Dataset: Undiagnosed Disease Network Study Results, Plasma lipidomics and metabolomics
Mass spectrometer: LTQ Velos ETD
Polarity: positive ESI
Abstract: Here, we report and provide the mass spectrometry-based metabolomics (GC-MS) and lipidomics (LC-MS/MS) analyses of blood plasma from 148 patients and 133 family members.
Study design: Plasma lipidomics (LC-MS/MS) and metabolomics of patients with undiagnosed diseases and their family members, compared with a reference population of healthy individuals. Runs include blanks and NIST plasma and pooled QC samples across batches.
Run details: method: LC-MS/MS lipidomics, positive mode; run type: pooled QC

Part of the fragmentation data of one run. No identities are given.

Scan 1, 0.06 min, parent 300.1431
strong (>30%): 282.0891 283.1800
medium (5-30%): 140.0332 254.2209 255.2163 258.2027 264.2349
weak (<5%): 137.1132 152.1036 154.0177 168.1147 170.9001 199.1274 210.1377 215.1772 223.1008 236.1920 239.2332 240.1711 241.2270 256.2049 272.1115

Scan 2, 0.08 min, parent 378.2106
strong (>30%): 115.0853 360.2385 361.1970
medium (5-30%): 96.9498 99.1009 101.0474 111.0611 113.0667 123.0654 130.9268 141.0741 155.1237 157.1282 231.2512 248.2048 264.0849 297.2359 315.2373 318.2278 320.2128 334.2436 343.2943

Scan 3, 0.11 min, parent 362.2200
strong (>30%): 345.2544
medium (5-30%): 97.0483 99.0478 101.1411 111.0894 113.0844 115.1095 123.0050 157.1079 177.1782 232.1451 275.2346 285.2128 302.2777 317.3482 327.2335 344.3966
weak (<5%): 95.0793 109.0773 165.1124 299.3581 334.2705

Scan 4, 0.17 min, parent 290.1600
strong (>30%): 273.0526
medium (5-30%): 168.9923 226.9383 272.2550
weak (<5%): 185.1704 244.9585 255.0896

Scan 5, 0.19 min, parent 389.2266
strong (>30%): 371.1343 372.1274
medium (5-30%): 183.0022 193.1351 237.0831 247.2841 269.1514 271.0388 285.0513 301.0145 303.1024 315.2089 326.2120 329.2934 331.1636 333.1383 343.1199 344.1710 345.0861 353.0858 354.1737 361.2389

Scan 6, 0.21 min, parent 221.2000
strong (>30%): 175.1427 203.1148
medium (5-30%): 111.0363 123.1561 147.0297 161.1001 163.1595 165.0602 179.0895 193.1862
weak (<5%): 113.0548 121.1386 125.1642 135.0944 148.9588 159.1210 164.1516 185.1669 203.7715

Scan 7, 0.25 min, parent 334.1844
strong (>30%): 101.0064 171.0596 316.2289 317.1394
medium (5-30%): 97.0816 99.1052 108.9734 111.0807 112.9436 115.0240 122.9924 125.0364 131.0600 140.9887 148.9228 156.9798 167.0626 169.0591 203.9750 257.1705 289.2248 299.2266

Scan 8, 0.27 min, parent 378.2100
strong (>30%): 343.2464 360.2788 361.2434
medium (5-30%): 97.0671 99.0299 101.0693 111.1169 113.0205 115.1210 123.0786 139.1325 141.1058 154.8831 157.0908 169.0100 171.1175 248.2749 297.1568 315.1909 318.0942 334.2514 335.1412

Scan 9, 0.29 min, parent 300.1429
strong (>30%): 282.1139 283.0685
medium (5-30%): 239.9687 241.1332 254.1080 255.1989 265.0916
weak (<5%): 101.0739 153.1286 167.0905 168.0758 178.0759 179.0698 183.1359 186.0610 187.0114 212.1391 219.1651 223.0910 263.9464 268.1831 272.2082

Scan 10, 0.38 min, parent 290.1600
strong (>30%): 273.1063
medium (5-30%): 169.1050 227.0704 272.2801
weak (<5%): 127.0642 167.1418 185.0829 245.1932 255.1848 270.9193 273.8394

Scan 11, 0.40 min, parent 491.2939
strong (>30%): 473.2223 474.2400
medium (5-30%): 123.0069 343.2976 359.1895 361.2254 371.3106 379.2723 385.2734 393.2388 403.3565 407.2773 417.2308 428.3659 431.3001 432.2713 433.2757 445.3191 447.2387 448.0898 455.2867 456.3285

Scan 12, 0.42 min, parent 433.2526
strong (>30%): 373.2802 415.2725 416.3197
medium (5-30%): 123.1182 141.0608 227.0496 274.1067 289.3234 301.0769 313.1989 321.0901 322.9263 335.1120 345.2587 348.0246 359.2327 375.1665 387.3453 389.2349 397.2501 398.2359 405.1379

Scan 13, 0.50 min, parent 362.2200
strong (>30%): 345.1850
medium (5-30%): 97.1031 99.0007 101.0864 112.9918 123.0653 141.1392 157.1293 232.1984 285.1959 295.2424 299.2954 302.1578 319.3004 327.2557 344.2427
weak (<5%): 109.0999 115.0740 181.0867 303.2728 304.7353 317.2962

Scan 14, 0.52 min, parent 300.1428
strong (>30%): 283.0866
medium (5-30%): 254.2930 255.0910 264.2257 282.1814
weak (<5%): 98.0895 133.9031 157.1459 183.0296 194.1799 199.0968 212.0968 226.2282 238.9930 240.0915 241.0745 258.0757 259.1747 265.1494 272.1151 281.1987 285.1183

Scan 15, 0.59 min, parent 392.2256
strong (>30%): 357.2285 374.3434 375.2475
medium (5-30%): 97.0867 98.9412 109.0831 113.1014 115.0887 148.9652 150.0182 156.9760 169.0110 171.0719 279.1704 280.1307 311.1968 329.2853 332.0543 334.2394 347.3123 356.2891 373.6617

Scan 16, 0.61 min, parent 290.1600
strong (>30%): 273.0779
medium (5-30%): 169.0303 226.9959 272.0967
weak (<5%): 126.9795 185.0800 200.0441 215.2238 230.1799 255.1391

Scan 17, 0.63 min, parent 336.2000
strong (>30%): 318.1933 319.1651
medium (5-30%): 97.0739 99.0172 100.8744 112.9523 114.9902 123.0341 131.0437 156.9474 169.0494 171.1340 179.1653 201.0977 222.0607 247.1616 261.1741 273.1244 278.1758 290.2820 300.2673 301.1915

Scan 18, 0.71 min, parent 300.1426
strong (>30%): 282.2162 283.2246
medium (5-30%): 212.2354 239.9473 241.1159 254.1785 255.1012
weak (<5%): 159.0966 169.1705 170.1432 205.1769 214.1543 216.1638 222.1647 223.1791 228.0962 236.8175 246.2183 264.1523 265.0689 272.3089 291.7723

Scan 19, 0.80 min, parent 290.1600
strong (>30%): 273.0752
medium (5-30%): 168.9781 227.0918 272.2601
weak (<5%): 126.9922 185.0475 226.2800 255.0609

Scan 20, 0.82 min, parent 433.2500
strong (>30%): 373.1522 415.2190 416.2563
medium (5-30%): 141.1024 271.1241 275.1830 289.0276 303.0420 313.0697 320.7532 322.9706 335.0637 345.2255 359.2640 370.3018 371.1723 375.1300 377.0612 388.2621 389.1943 397.1758 398.2565

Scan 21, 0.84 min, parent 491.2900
strong (>30%): 431.1725 473.1562 474.2003
medium (5-30%): 263.1502 301.1965 371.1284 393.0628 401.3560 403.1386 409.2274 414.2736 415.2530 417.3182 428.2917 429.4359 432.1524 433.2621 445.3767 446.3180 447.2886 455.3120 463.2436

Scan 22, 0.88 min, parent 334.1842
strong (>30%): 97.0068 100.9968 170.9647 316.2263 317.1277
medium (5-30%): 95.0306 99.0146 109.0026 111.0738 112.9476 115.0168 123.0814 130.9951 141.0845 148.9682 155.0527 156.9306 167.0165 168.9615 203.9020 271.1770 299.0735

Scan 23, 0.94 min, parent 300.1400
strong (>30%): 282.1707 283.0938
medium (5-30%): 240.2044 254.0539 255.1269
weak (<5%): 96.1187 173.0439 176.9731 179.1639 197.1157 200.0854 223.0430 224.7833 226.2567 234.9700 236.2576 237.2259 239.1060 242.2024 253.2721 264.1765 265.2175

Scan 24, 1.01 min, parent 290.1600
strong (>30%): 273.1005
medium (5-30%): 169.0313 227.0898
weak (<5%): 185.2316 226.1473 244.7814 248.1573 255.1588 271.9756 273.8973

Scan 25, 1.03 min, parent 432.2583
strong (>30%): 373.0662 415.2094 416.2502
medium (5-30%): 127.0120 141.0855 210.9820 279.2527 293.2205 303.1785 318.9667 320.8998 327.2083 329.1615 345.2156 358.9196 369.2628 370.2371 375.0622 387.2150 389.2423 390.9598 397.1933

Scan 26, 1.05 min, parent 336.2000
strong (>30%): 301.0784 318.2042 319.1415
medium (5-30%): 97.1111 99.1073 101.0377 114.9885 123.0344 131.0000 141.0886 157.1058 169.0503 173.1140 222.1716 266.1512 273.1165 274.1857 275.2239 276.2196 285.1812 290.1379 300.0343

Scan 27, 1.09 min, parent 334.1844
strong (>30%): 96.9831 101.0804 113.0292 114.9829 168.9538 170.9961 316.2118 317.1195
medium (5-30%): 99.0201 108.9979 110.9844 122.9885 125.1227 131.0450 140.9509 148.9854 155.0868 157.1147 167.0126 204.1949 257.2038 299.1664

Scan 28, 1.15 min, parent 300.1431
strong (>30%): 282.1733 283.1992
medium (5-30%): 212.1605 237.0328 238.2315 240.1025 254.2405 255.1943 264.2170
weak (<5%): 112.0741 154.0283 165.0436 169.1084 193.1983 225.2053 229.1544 257.1929 265.0800 268.1344 270.1519 272.0858 274.9873

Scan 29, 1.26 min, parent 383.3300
strong (>30%): 365.3017
medium (5-30%): 122.9775 157.0639 197.0925 211.2545 223.0781 239.1880 247.3022 253.2130 281.2671 295.1809 303.2771 309.1891 321.1139 323.2312 325.2614 337.2760 339.2206 347.3422 366.1868
weak (<5%): 163.1200 341.1146

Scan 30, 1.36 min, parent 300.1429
strong (>30%): 282.2538 283.2904
medium (5-30%): 151.1346 212.1648 240.2654 241.1998 255.2502 258.2369
weak (<5%): 113.0833 123.0711 156.1279 181.0744 194.1451 200.1314 222.2765 226.1826 237.1332 253.2388 259.1010 264.2681 271.7288 273.0866

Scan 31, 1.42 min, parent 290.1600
strong (>30%): 273.1755
medium (5-30%): 169.0654 227.2381
weak (<5%): 185.1397 237.1839 245.1891 255.2049 274.0505

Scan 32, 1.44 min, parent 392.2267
strong (>30%): 357.2853 374.1795 375.1612
medium (5-30%): 99.0379 101.0638 113.0158 115.0392 122.9962 148.9752 149.8858 156.9349 169.0316 171.0738 199.0523 279.2094 280.2132 329.1136 332.0798 341.2216 347.3149 351.0563 356.3104

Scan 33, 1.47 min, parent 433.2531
strong (>30%): 415.3494 416.2484
medium (5-30%): 111.1284 127.0905 141.1555 155.0289 169.0189 210.8246 274.9876 289.3043 303.2433 311.3259 321.0744 345.2741 357.3691 359.3581 373.1221 375.3069 382.3860 389.2131 397.3718 414.3089

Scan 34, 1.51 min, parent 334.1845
strong (>30%): 96.9830 100.9949 113.0132 148.9765 168.9979 171.0005 299.1584 316.1508 317.1227
medium (5-30%): 98.9874 109.0768 110.9706 115.1001 123.0629 131.0072 140.9748 157.0275 166.9600 204.1591 257.2394 267.1833 271.0887

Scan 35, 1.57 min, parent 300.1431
strong (>30%): 282.1758 283.1717
medium (5-30%): 240.1713 254.1868 255.1220
weak (<5%): 110.1345 123.1279 155.9701 194.0900 212.1404 221.0728 236.2191 237.1176 238.0603 241.1252 256.1275 257.1769 258.0175 263.0281 264.2495 265.1892 280.9898

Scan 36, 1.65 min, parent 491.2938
strong (>30%): 431.1987 473.3003 474.3253
medium (5-30%): 123.0205 252.2709 260.8253 361.2381 371.2660 389.3412 393.1998 403.2494 417.3468 419.2556 429.2773 430.2552 433.1766 435.1123 444.9252 446.9107 455.3869 456.2737 472.3660

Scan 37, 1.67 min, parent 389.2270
strong (>30%): 371.1792 372.1713
medium (5-30%): 183.0843 287.1743 317.1904 327.1849 329.1562 331.1162 343.3940 344.3581 345.1635 347.0214 353.3610 354.2397
weak (<5%): 185.0492 218.8069 241.1308 257.1866 271.2173 275.2097 305.0913 323.9374

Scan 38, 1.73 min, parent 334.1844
strong (>30%): 97.0309 101.0002 112.9683 115.0161 169.0779 171.0078 316.2071 317.1683
medium (5-30%): 99.0130 109.0568 111.0279 123.0484 131.0634 141.0366 149.0673 155.1111 157.0114 167.1222 204.0923 271.2683 298.1541 299.2018

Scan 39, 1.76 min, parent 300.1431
strong (>30%): 282.1025 283.0760 300.1387
medium (5-30%): 167.0809 212.0525 240.2194 254.1718 254.9950 258.0806 263.8951 265.2849
weak (<5%): 124.8657 156.0704 157.0169 177.1836 179.0229 185.0797 194.9148 223.1024 237.2579 241.1147 242.1185

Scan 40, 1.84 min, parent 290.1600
strong (>30%): 273.1508
medium (5-30%): 169.0524 227.0681 272.2369
weak (<5%): 167.1151 185.1668 214.9765 237.2519 245.1289 255.2811 270.8514 273.9284

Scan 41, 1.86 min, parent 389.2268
strong (>30%): 371.2519 372.2908
medium (5-30%): 135.0887 157.1683 183.1280 197.1988 241.1606 259.3168 261.0711 262.9257 277.2327 287.2027 307.0994 325.8608 329.1682 331.3183 333.2798 343.2669 344.3762 345.2483 353.3798 354.2980

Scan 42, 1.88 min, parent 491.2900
strong (>30%): 431.1342 473.1115 474.1922
medium (5-30%): 252.3009 285.0767 287.0831 361.1200 371.1824 387.4435 403.1505 415.2785 417.1614 428.1560 431.9777 433.1272 447.1592 448.3150 455.2704 456.1804 457.2084 460.9578 491.2841

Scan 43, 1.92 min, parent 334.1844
strong (>30%): 96.9900 100.9710 113.0216 148.9509 171.0051 316.2372 317.0908
medium (5-30%): 98.9690 109.0845 111.0327 115.0639 122.9559 141.0503 155.0491 156.9139 167.0181 169.0299 203.9203 271.0771 274.1180 289.1382 299.1433

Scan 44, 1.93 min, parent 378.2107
strong (>30%): 97.0641 99.0436 109.0640 113.0589 115.0749 123.0806 131.0701 141.0908 241.2682 360.2186
medium (5-30%): 180.0940

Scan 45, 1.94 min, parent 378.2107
strong (>30%): 99.0660 111.0645 141.0000 360.1754 361.2214
medium (5-30%): 95.0044 97.0469 101.0685 113.0511 115.0449 123.1320 157.0369 248.1949 285.0233 292.9832 297.1671 315.2788 318.1349 332.3991 333.2068 343.2257 363.2929

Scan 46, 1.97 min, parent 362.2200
strong (>30%): 345.1198
medium (5-30%): 96.9271 98.9515 101.0218 110.9823 112.9866 157.0676 181.1115 232.1374 299.1267 302.3030 303.0962 317.1523 327.1265 344.1468
weak (<5%): 115.0099 123.0437 140.9569 169.0789 187.0288 288.1432 326.2263

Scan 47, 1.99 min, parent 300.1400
strong (>30%): 282.1335 283.1285
medium (5-30%): 225.0173 238.2831 240.0737 255.2319 264.0729 265.3261
weak (<5%): 137.0356 146.0466 155.1403 165.1413 210.0378 212.1877 214.9895 227.2208 243.0652 256.1562 259.0056 272.3344 278.1140 280.7743

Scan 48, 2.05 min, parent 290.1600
strong (>30%): 273.1068
medium (5-30%): 169.0335 227.1082 272.2325
weak (<5%): 185.1679 244.9757 255.1360 274.0529

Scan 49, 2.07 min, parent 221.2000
strong (>30%): 203.1403
medium (5-30%): 113.0596 137.0951 161.1974 163.1414 175.1295 177.1805 179.1192 180.0765 193.1565
weak (<5%): 95.1120 99.1387 111.0469 133.1125 139.1737 147.1890 151.1988 159.1729 165.2141 185.1686 200.1741 204.1978

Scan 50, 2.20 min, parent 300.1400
strong (>30%): 283.2508
medium (5-30%): 254.2783 255.2503 264.2948 272.2276 282.2101
weak (<5%): 123.1254 167.9756 212.2264 219.2353 223.2532 225.2459 226.1498 237.2078 240.2262 256.2482 258.1404 265.2043 267.0589 268.1206 269.1527 284.1717

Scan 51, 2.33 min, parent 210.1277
strong (>30%): 192.0952 193.1014
medium (5-30%): 146.1112 147.1144 150.0848 151.0911 159.1062 160.1101 177.1165 178.1207 191.0891
weak (<5%): 132.0945 136.1052 137.1123 148.1054 149.0786 163.1166 163.1372 164.1067 164.1235 164.1414 192.1336

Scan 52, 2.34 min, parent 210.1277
strong (>30%): 191.0662 192.0742 193.0547
weak (<5%): 163.0690 164.0600 177.0711 178.1308

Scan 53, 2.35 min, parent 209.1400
strong (>30%): 146.1111 159.1063 177.1169 209.1429
medium (5-30%): 131.1114 132.0955 163.1376 191.0892 192.0954
weak (<5%): 103.0384 133.1271 145.1051 149.0784 149.0950 150.0850 151.0751 163.0955 164.1216 167.1074 190.0828 191.1324 192.1164

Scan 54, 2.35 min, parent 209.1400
strong (>30%): 163.0415 177.0712 191.0559 192.0564
medium (5-30%): 159.0062 190.0044
weak (<5%): 103.1213 123.1125 133.1422 135.1139 145.1031 146.1274 148.9853 150.9862 153.0845 164.0079 167.0639 181.1783 192.8356

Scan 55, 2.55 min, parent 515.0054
strong (>30%): 104.9918 186.9949 268.9978
weak (<5%): 128.9533

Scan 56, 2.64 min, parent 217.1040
strong (>30%): 135.0418 155.0542 157.1034 173.0402 199.0669
medium (5-30%): 77.0809 83.0661 95.0707 141.9271 143.0585 146.9018 148.9661 152.9703 159.0173 160.1152 161.0090 171.1598 175.2069 184.9346 189.0840 199.7901 211.0967

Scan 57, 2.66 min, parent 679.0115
strong (>30%): 186.9949 268.9977
medium (5-30%): 104.9917
weak (<5%): 351.0007

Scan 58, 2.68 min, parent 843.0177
strong (>30%): 679.0401 760.9408
medium (5-30%): 514.9821 596.9966 678.1120
weak (<5%): 432.9684 759.4923

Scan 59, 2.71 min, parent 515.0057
strong (>30%): 104.9918 186.9948 268.9977

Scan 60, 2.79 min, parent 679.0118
strong (>30%): 186.9949 268.9977
medium (5-30%): 104.9917
weak (<5%): 128.9533 292.9583 350.9187 351.0012

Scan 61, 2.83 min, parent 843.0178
strong (>30%): 679.0067 761.0717
medium (5-30%): 515.0168 597.0643
weak (<5%): 432.8983 499.2790 677.6046 679.6740 712.9908 713.6178 727.5623 755.6511 759.5288 782.7370 783.6049 785.2831 799.2084 801.8381 802.5732 810.6175 813.9202 834.0115

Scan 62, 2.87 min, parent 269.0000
strong (>30%): 104.9918
medium (5-30%): 186.9949
weak (<5%): 128.9533 181.0833 186.9120

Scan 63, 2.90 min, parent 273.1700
strong (>30%): 133.0021 227.2357 255.2169
medium (5-30%): 86.1143 191.0394 231.1948 256.2282
weak (<5%): 141.1158 147.0253 181.1497 184.9767 198.0880 209.0975 210.1463 213.0345 215.1253 217.2616 229.2787 237.1024 241.1360 245.2931 254.3064
